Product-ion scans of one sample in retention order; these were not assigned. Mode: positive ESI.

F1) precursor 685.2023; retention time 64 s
73.0474/25
91.0577/82
149.0451/12
167.0553/38
221.0835/6
225.0433/36
226.0417/9
239.0945/38
240.0954/11
285.0087/29
286.0092/11
299.0606/22
300.0630/9
337.0868/6
341.0175/7
355.0694/26
356.0717/11
359.0274/100
360.0292/42
361.0270/14
418.9920/6
429.0893/6

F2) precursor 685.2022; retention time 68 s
73.0474/24
91.0577/77
92.0571/6
149.0447/10
167.0553/34
221.0851/6
223.0636/7
225.0428/37
226.0436/7
239.0943/43
240.0953/11
285.0098/26
286.0092/7
299.0614/22
300.0620/7
355.0686/21
356.0683/13
357.0662/6
359.0282/100
360.0284/50
361.0269/14
418.9951/10

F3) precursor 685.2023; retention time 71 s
73.0474/26
91.0578/75
149.0450/12
167.0555/36
221.0842/9
223.0634/6
225.0426/34
226.0427/9
239.0945/42
240.0950/12
285.0086/24
286.0099/8
299.0611/23
300.0617/8
341.0178/5
342.0177/6
355.0700/25
356.0714/14
359.0278/100
360.0283/55
361.0291/16
418.9945/8

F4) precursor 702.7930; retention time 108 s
214.9170/23
232.9278/100
250.9380/59
344.8748/26
346.9073/11
347.9094/4
362.8853/94
364.9182/11
380.8956/69
381.8993/4
404.9019/6
458.8552/10
474.8346/15
492.8415/9

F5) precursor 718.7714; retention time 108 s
204.9334/7
214.9168/19
232.9278/91
250.9135/5
250.9384/72
334.8918/7
344.8762/32
346.9101/7
362.8855/100
363.8878/5
364.9193/7
366.8779/4
380.8961/76
422.8727/5
458.8579/8
474.8340/21
476.8680/5
492.8427/21

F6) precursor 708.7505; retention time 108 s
214.9182/16
232.9280/40
236.9203/7
250.9384/35
350.8333/20
362.8862/16
366.8820/10
368.8426/59
370.8734/9
380.8979/13
384.8904/8
386.8523/100
386.8965/9
388.8846/6
404.8609/27
464.8120/7
474.8354/7
480.7891/19
482.8220/22
498.8002/48
500.8341/22
516.8097/26

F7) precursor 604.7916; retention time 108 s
204.9330/5
214.9168/22
232.9278/100
250.9384/58
344.8746/7
352.8634/11
362.8858/38
370.8749/40
371.8759/9
372.8743/4
380.8961/27
386.8519/8
388.8848/25
389.8863/6
466.8469/9
467.8439/5
484.8555/10
485.8574/7
486.8538/4

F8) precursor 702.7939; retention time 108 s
214.9175/28
232.9279/100
250.9382/67
344.8752/31
346.9076/13
362.8856/93
364.9190/8
380.8963/66
458.8555/9
474.8337/13
476.8655/6
492.8439/11

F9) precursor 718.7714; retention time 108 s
204.9333/6
214.9172/21
232.9279/96
250.9382/66
344.8755/23
362.8853/100
363.8900/6
380.8961/70
404.9013/4
458.8564/5
474.8319/20
484.8586/4
492.8433/13

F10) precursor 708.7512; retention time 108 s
214.9168/21
232.9278/78
236.9188/6
250.9388/44
334.8918/9
344.8751/6
346.9093/7
348.9076/7
350.8328/15
362.8857/21
366.8801/7
368.8408/45
370.8750/12
380.8953/17
386.8518/100
388.8847/8
404.8583/24
480.7877/13
482.8212/24
498.7986/56
500.8333/17
516.8123/26

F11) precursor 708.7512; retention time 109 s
84.9602/9
186.9216/7
204.9330/9
214.9175/31
232.9277/100
234.9618/9
236.9213/11
250.9382/67
344.8750/7
362.8867/25
366.8789/14
368.8428/36
370.8763/10
380.8964/22
384.8890/8
386.8520/53
404.8625/22
480.7946/7
482.8206/12
498.8003/27
500.8333/10
516.8141/21

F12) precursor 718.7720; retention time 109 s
204.9336/8
214.9170/31
222.9429/4
232.9278/100
234.9598/7
250.9383/56
344.8750/26
346.9102/4
362.8854/85
363.8856/4
380.8965/53
452.8032/6
454.8400/6
474.8352/20
492.8452/9

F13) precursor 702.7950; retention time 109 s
84.9606/4
186.9231/4
214.9173/31
216.9517/6
232.9279/100
234.9606/4
250.9386/55
344.8747/24
346.9073/15
362.8856/65
364.9165/10
380.8959/51
427.9220/5
434.7932/9
436.8246/6
452.7988/5
454.8383/11
458.8538/8
470.8109/6
474.8340/11
492.8402/10
566.7880/5

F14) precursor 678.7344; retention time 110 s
470.8141/13
564.7720/23
566.7862/13
580.7465/65
581.7509/41
582.7493/33
598.7605/100
599.7601/71
600.7565/48
604.7215/13
607.7266/11
616.7717/38
617.7698/21
618.7689/12
622.7288/22
627.7781/10
629.7333/10
632.7193/11
638.7346/14
640.7290/10
650.7201/16
668.7380/10

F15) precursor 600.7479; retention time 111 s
232.9283/16
250.9386/12
526.7445/13
530.7742/16
532.7896/9
537.7764/11
538.2818/8
538.7883/8
544.7552/100
545.7604/11
547.7806/8
548.7721/20
549.7662/11
550.8076/21
551.7479/11
553.7720/10
555.7657/8
562.7666/41
563.7675/9
566.7827/16
567.7747/10
572.7435/10

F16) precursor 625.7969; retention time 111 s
232.9279/10
250.9384/7
452.8045/5
510.7654/11
528.7783/76
529.7787/12
538.7674/6
546.7883/100
547.7884/15
550.7975/7
551.7994/7
556.7712/44
557.7755/11
564.7953/7
569.8024/5
570.2598/4
574.7836/41
575.7824/8
580.7256/8
586.2589/5
595.7664/5
598.7365/8

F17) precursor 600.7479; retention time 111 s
214.9175/10
232.9279/33
234.9606/8
250.9386/14
364.9192/8
418.8191/9
436.8243/22
452.8047/7
454.8362/54
472.8473/16
488.7620/8
504.8109/11
526.7502/11
532.7973/12
536.8268/10
544.7544/100
545.7596/10
548.7771/9
550.8070/47
562.7660/43
563.7625/7
568.8108/10

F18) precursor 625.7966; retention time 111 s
214.9181/10
232.9286/23
239.0952/10
250.9386/16
362.8856/20
380.8953/14
438.8586/19
452.8032/11
456.8696/9
470.8139/19
488.8354/10
492.8426/9
510.7722/14
528.7790/88
534.8281/44
546.7888/100
547.7918/16
552.8387/13
556.7712/51
570.7521/10
574.7823/47
575.7834/11

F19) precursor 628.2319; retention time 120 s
97.0284/7
102.0549/16
136.0618/26
186.1057/9
230.0951/6
250.0933/100
251.0945/6
264.0891/6
298.0967/16

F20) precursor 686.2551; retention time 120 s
167.0555/14
184.0904/17
225.0423/17
230.0950/9
239.0946/18
240.0947/9
285.0101/10
299.0614/13
310.1151/100
326.1095/52
339.0220/9
354.1057/20
355.0698/18
356.0712/13
357.0678/14
359.0274/50
360.0282/41
361.0257/44
398.0944/29
431.0868/11
457.1686/59
458.1702/8

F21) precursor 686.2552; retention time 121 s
167.0550/31
184.0895/17
225.0424/34
226.0426/13
239.0943/32
240.0957/17
285.0083/14
299.0611/16
300.0618/13
310.1148/77
326.1101/37
354.1039/16
355.0697/34
356.0701/24
357.0663/23
359.0277/100
360.0287/80
361.0258/75
362.0229/13
398.0938/25
431.0834/22
457.1688/45

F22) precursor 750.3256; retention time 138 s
58.0659/4
184.0903/50
185.0967/7
199.1138/11
200.1212/5
310.1151/100
311.1175/10
326.1101/76
327.1126/6
339.0212/12
354.1042/15
370.0998/14
398.0945/29
457.1679/18

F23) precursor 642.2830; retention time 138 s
84.0447/30
101.0713/60
129.0659/26
130.0500/11
146.0924/19
147.0762/29
195.0764/7
212.1027/15
222.0872/18
223.0713/11
239.1135/17
240.0976/100
241.0814/20
257.1241/60
257.1496/8
258.1069/38
275.1367/6
351.1294/30
352.1145/7
368.1567/48
369.1396/9
385.1826/17

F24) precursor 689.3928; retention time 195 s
186.1061/7
241.1286/30
251.0413/37
258.1550/15
295.0321/26
310.1148/100
311.1169/16
326.1107/38
327.1102/9
339.0211/22
340.1969/29
354.1057/16
370.1025/16
398.0924/27
439.2680/8
439.7591/8
457.1671/14
470.1878/15
486.1856/16
502.2825/7
561.3336/13
689.3936/31

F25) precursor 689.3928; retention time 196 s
58.0658/13
127.0325/6
147.0762/6
186.1060/6
241.1293/13
251.0413/46
267.0353/7
295.0316/16
310.1150/100
311.1180/11
326.1097/59
327.1115/7
339.0214/24
340.1971/12
354.1059/21
370.0987/29
398.0950/23
457.1682/10
470.1892/27
486.1829/12
561.3345/8
689.3907/14

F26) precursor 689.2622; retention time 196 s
241.1285/9
251.0410/28
267.0366/6
295.0300/20
309.1071/8
310.1150/100
311.1181/10
326.1103/41
339.0212/31
340.1966/13
354.1043/27
370.0995/33
398.0946/41
457.1673/35
470.1876/47
471.1925/7
486.1811/26
514.1788/10
542.2068/7
558.2027/11
561.3384/13
672.3663/8

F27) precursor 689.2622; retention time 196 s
172.0898/5
251.0420/29
295.0313/18
310.1150/100
311.1170/6
326.1093/42
339.0203/22
354.1042/27
361.0279/10
370.0992/34
398.0925/40
457.1686/29
470.1887/46
486.1863/27
487.1891/7
514.1783/6
530.1708/8
542.2118/10
558.2000/7
561.3373/8
624.6040/5
645.3682/5

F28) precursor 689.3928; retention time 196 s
251.0414/25
295.0319/17
310.1150/100
311.1166/11
326.1094/37
339.0201/26
340.0208/6
340.1989/9
354.1043/24
370.0994/25
398.0941/35
457.1682/30
458.1723/5
470.1890/39
471.1883/6
486.1828/21
514.1775/7
530.1744/5
542.2112/9
558.2033/13
630.9661/4
689.3926/51

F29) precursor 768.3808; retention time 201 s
71.8786/6
127.0327/10
176.9995/6
186.1061/35
219.0994/10
230.0955/100
258.1276/42
302.1163/54
307.1999/34
346.1793/27
418.1969/14
428.2216/8
743.1386/8
746.4967/13

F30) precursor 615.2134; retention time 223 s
62.9869/3
82.9354/3
87.9413/3
111.1035/3
334.0933/8
337.0682/4
337.1019/5
417.1532/5
429.3979/4
457.1455/24
461.1404/14
500.1873/45
501.1898/8
515.1511/4
532.1777/49
533.1823/6
544.1748/28
615.2138/100

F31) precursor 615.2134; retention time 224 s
58.9909/2
63.9042/2
322.2903/3
334.0942/9
337.1755/4
388.4547/2
417.1484/10
457.1443/25
458.1480/4
461.1412/12
462.1469/3
487.1163/3
500.1866/41
501.1923/5
532.1772/45
533.1783/9
543.1908/3
544.1778/28
545.1788/5
615.2131/100

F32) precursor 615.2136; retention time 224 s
82.9426/4
113.9739/3
334.0937/9
337.0959/4
417.1516/7
457.1459/19
461.1396/12
492.0809/3
500.1862/42
501.1908/4
532.1761/42
533.1815/5
544.1772/27
615.2140/100

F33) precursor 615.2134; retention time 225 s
172.0276/3
209.9628/3
334.0931/5
337.1141/5
337.1496/4
374.1060/5
417.1486/5
457.1453/23
461.1392/12
500.1866/47
501.1900/7
532.1766/47
533.1809/9
544.1766/27
545.1793/4
581.2243/4
615.2133/100

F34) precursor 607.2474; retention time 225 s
95.0607/25
97.0764/5
239.1208/29
309.1015/6
326.1282/8
352.1071/24
412.1115/5
439.1202/11
507.1847/7
524.2084/4
536.2110/5
561.2407/6
564.2068/9
589.2368/100
590.2299/28
607.2475/56

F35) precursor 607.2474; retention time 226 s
95.0607/17
194.0740/4
239.1208/30
309.1011/8
326.1268/5
352.1071/18
439.1209/8
507.1809/6
524.2135/5
536.2084/5
564.2059/8
589.2365/100
590.2319/26
607.2471/49

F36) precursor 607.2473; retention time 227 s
83.0608/4
95.0609/19
97.0765/5
239.1210/30
309.1014/9
326.1268/10
352.1071/18
380.1382/7
439.1210/12
507.1822/7
524.2069/6
536.2079/5
564.2076/10
589.2368/100
590.2316/29
607.2474/58

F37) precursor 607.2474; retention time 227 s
95.0608/25
97.0765/4
194.0739/5
239.1209/35
309.1007/5
326.1271/9
352.1071/21
380.1380/5
439.1217/9
492.2212/5
504.1471/5
507.1811/5
561.2408/7
564.2019/15
589.2363/100
590.2349/24
607.2467/57

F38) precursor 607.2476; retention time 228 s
83.0609/5
95.0606/20
239.1208/28
309.1019/7
326.1263/5
352.1068/15
439.1220/10
507.1822/5
524.2084/5
536.2126/4
561.2441/4
564.2032/6
589.2367/100
590.2292/24
607.2483/54

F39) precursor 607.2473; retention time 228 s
95.0607/18
196.8971/5
239.1208/25
276.0494/4
326.1299/6
337.0174/5
337.0502/5
352.1074/18
380.1370/5
439.1227/8
443.4423/5
485.2290/4
507.1807/7
536.2134/5
564.2077/8
582.4647/5
589.2356/100
590.2260/23
607.2482/46

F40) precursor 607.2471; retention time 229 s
95.0609/19
239.1214/26
239.1421/4
244.8925/4
279.1878/5
309.1014/6
326.1264/6
337.0138/6
337.0807/6
352.1077/20
439.1212/10
463.2792/4
507.4547/5
548.4796/5
564.2039/6
589.2366/100
590.2308/27
607.2493/38

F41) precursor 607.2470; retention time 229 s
95.0610/22
109.1200/5
239.1201/25
309.1017/9
321.8863/4
326.1277/7
352.1074/25
358.0129/5
378.1249/5
380.1389/7
439.1227/7
504.1477/5
561.2512/6
564.2053/12
589.2364/100
590.2335/31
591.2305/5
607.2466/55

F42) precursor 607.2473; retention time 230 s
82.9431/4
83.0608/9
95.0607/12
97.0764/5
102.8731/7
234.2578/6
239.1209/34
309.1009/7
352.1060/26
439.1214/13
466.0058/6
507.1930/7
522.1826/6
524.2109/9
589.2367/100
590.2366/29
607.2457/53

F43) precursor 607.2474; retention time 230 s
73.9531/6
82.9356/8
83.0607/6
95.0607/16
97.0771/7
111.9426/6
112.9214/6
129.8433/6
239.1205/30
271.8412/8
309.1018/9
337.0276/8
337.0608/10
352.1070/27
521.9916/8
554.6948/7
564.2052/14
589.2366/100
590.2347/31
607.2473/53

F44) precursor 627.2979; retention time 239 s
86.0968/43
136.0757/100
145.0611/6
171.0771/10
173.1280/10
183.1136/6
189.0867/25
201.1231/15
207.0969/24
221.0908/18
223.1075/24
225.0208/6
225.0427/10
228.0975/17
239.0958/9
241.0913/5
246.1088/14
251.1025/11
295.1343/6
301.0620/7
308.1233/18
337.0436/8

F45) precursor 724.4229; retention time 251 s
51.0144/4
70.0658/5
128.1182/8
159.9281/4
180.1493/13
293.1487/10
335.1693/5
337.0331/5
337.0671/6
377.0904/5
402.2465/5
420.2610/100
421.2612/14

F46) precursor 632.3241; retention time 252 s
72.0813/23
86.0968/51
129.1023/17
157.0968/25
157.1333/20
183.1124/10
185.1278/13
187.0705/36
225.1597/7
228.1333/8
230.1134/11
242.1490/10
244.0923/12
258.1080/100
282.1443/7
312.1553/19
313.2227/9
315.1298/25
325.1871/15
343.1613/8
343.1985/8
414.1982/10

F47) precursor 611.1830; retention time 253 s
73.0473/13
91.0579/26
167.0557/10
239.0949/10
240.0953/9
285.0084/22
286.0085/6
299.0614/19
300.0603/9
337.0549/7
355.0695/26
356.0708/12
357.0670/5
413.1176/10
416.1158/6
457.1082/60
496.1560/47
528.1448/92
529.1485/14
540.1449/96
541.1513/17
611.1823/100

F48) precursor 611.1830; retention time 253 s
91.0578/9
239.0950/7
285.0095/7
299.0616/4
355.0682/8
413.1193/5
416.1169/4
457.1085/58
458.1122/6
496.1555/48
497.1590/6
528.1454/84
529.1498/11
540.1453/100
541.1489/12
611.1819/91

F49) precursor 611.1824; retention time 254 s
285.0087/4
355.0724/4
413.1193/5
416.1172/5
457.1083/59
458.1107/8
496.1550/40
497.1601/7
528.1452/87
529.1484/13
540.1456/100
541.1468/14
611.1826/96

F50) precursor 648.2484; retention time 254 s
54.9328/5
60.0563/22
69.0024/6
82.0019/7
89.0444/6
103.0593/6
207.0659/7
247.0648/19
275.0592/9
313.7711/9
337.0326/11
361.8348/7
517.1826/8
571.1915/100
572.1909/17

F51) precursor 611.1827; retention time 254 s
285.0086/4
413.1180/7
416.1153/6
457.1084/57
458.1085/7
483.0854/4
496.1558/46
497.1555/8
528.1451/87
529.1454/10
540.1447/100
541.1481/15
611.1810/92

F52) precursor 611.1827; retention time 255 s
73.0474/5
416.1187/5
439.1062/4
457.1083/60
458.1082/5
496.1550/44
497.1618/5
528.0630/5
528.1443/85
529.1522/8
540.1460/100
541.1476/11
594.8600/4
611.1821/85

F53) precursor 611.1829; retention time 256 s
73.0474/5
77.0277/5
206.2195/5
211.7837/4
239.0952/5
285.0088/5
413.1184/7
457.1082/74
458.1130/7
496.1548/49
497.1597/6
528.1447/92
529.1473/12
540.1451/100
541.1469/15
544.0709/5
547.9346/7
611.1823/94

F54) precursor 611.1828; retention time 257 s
73.0474/6
91.0580/7
167.0543/5
239.0936/6
285.0087/13
355.0716/12
421.7941/6
439.2715/6
457.1073/61
458.1102/7
496.1570/38
528.1455/84
540.1454/100
541.1465/17
549.4637/5
550.5620/6
611.1816/96

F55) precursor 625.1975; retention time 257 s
167.0559/6
225.0425/10
239.0956/11
299.0614/4
427.1346/8
459.0987/7
471.1239/65
472.1277/8
487.1311/6
510.1706/22
530.1357/17
542.1609/64
543.1645/8
554.1608/100
555.1635/16
625.1986/76

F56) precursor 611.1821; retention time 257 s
57.0438/6
73.0477/8
91.0576/10
119.1361/5
167.0556/8
239.0945/8
285.0092/10
299.0613/12
355.0697/11
457.1064/61
496.1548/42
497.1541/6
528.1447/77
529.1469/8
540.1457/100
541.1491/11
611.1827/88

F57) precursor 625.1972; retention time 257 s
225.0425/5
239.0943/8
427.1337/6
459.0994/7
471.1238/59
472.1280/8
487.1298/5
497.1024/5
510.1707/17
530.1360/22
542.1621/62
543.1582/6
554.1614/100
555.1636/13
625.1978/74

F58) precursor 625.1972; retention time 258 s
56.0527/4
57.9153/4
225.0428/9
239.0946/14
308.9136/5
427.1327/7
471.1251/58
472.1305/6
499.3359/6
510.1707/19
530.1375/17
542.1602/72
543.1647/7
554.1614/100
555.1637/17
625.1987/88

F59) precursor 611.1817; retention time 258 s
73.0475/13
84.9911/5
91.0577/36
167.0552/12
239.0945/23
240.0962/7
285.0102/32
286.0093/9
299.0609/13
355.0696/35
356.0715/15
389.3075/7
413.1191/7
457.1078/61
458.1099/12
496.1548/48
528.1460/87
529.1494/9
539.1620/8
540.1453/93
541.1478/19
611.1825/100

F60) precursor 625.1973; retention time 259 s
167.0555/6
178.8089/5
225.0425/13
239.0952/7
299.0602/6
401.0633/5
427.1333/7
471.1235/58
497.0999/8
510.1702/21
530.1364/20
542.1605/50
543.1674/7
554.0786/7
554.1611/100
555.1624/14
625.1971/78

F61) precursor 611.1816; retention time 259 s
73.0474/12
91.0577/39
167.0549/15
221.0832/8
239.0941/23
285.0099/33
286.0096/9
299.0615/25
300.0603/8
345.9758/7
355.0689/35
356.0692/23
357.0723/8
413.1187/7
418.9949/10
457.1086/57
458.1094/8
496.1555/30
528.1457/83
540.1450/100
541.1443/14
611.1815/92

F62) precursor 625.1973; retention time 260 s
100.9385/5
167.0558/8
225.0419/13
239.0948/17
240.0967/7
285.2269/6
304.3602/5
365.8256/5
368.3278/5
400.9114/6
427.1323/9
447.5046/6
459.1021/9
471.1240/51
510.1698/18
530.1379/21
542.1606/55
554.1609/100
555.1631/11
599.9398/5
625.1976/61

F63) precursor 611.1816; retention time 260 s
70.9144/7
73.0475/19
91.0578/63
167.0554/20
201.7799/7
221.0841/8
239.0947/39
285.0095/35
286.0085/10
299.0620/31
300.0629/14
355.0689/45
356.0706/38
411.1570/9
416.1217/9
457.1081/60
496.1562/40
528.1469/82
529.1436/9
540.1455/100
541.1493/10
611.1810/87

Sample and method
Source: Microcystis aeruginosa
Instrument: Orbitrap Fusion
Strain: PCC9806
Method: Orbitrap Fusion
Project: Microcystis cobalamin chemotyping
Accession: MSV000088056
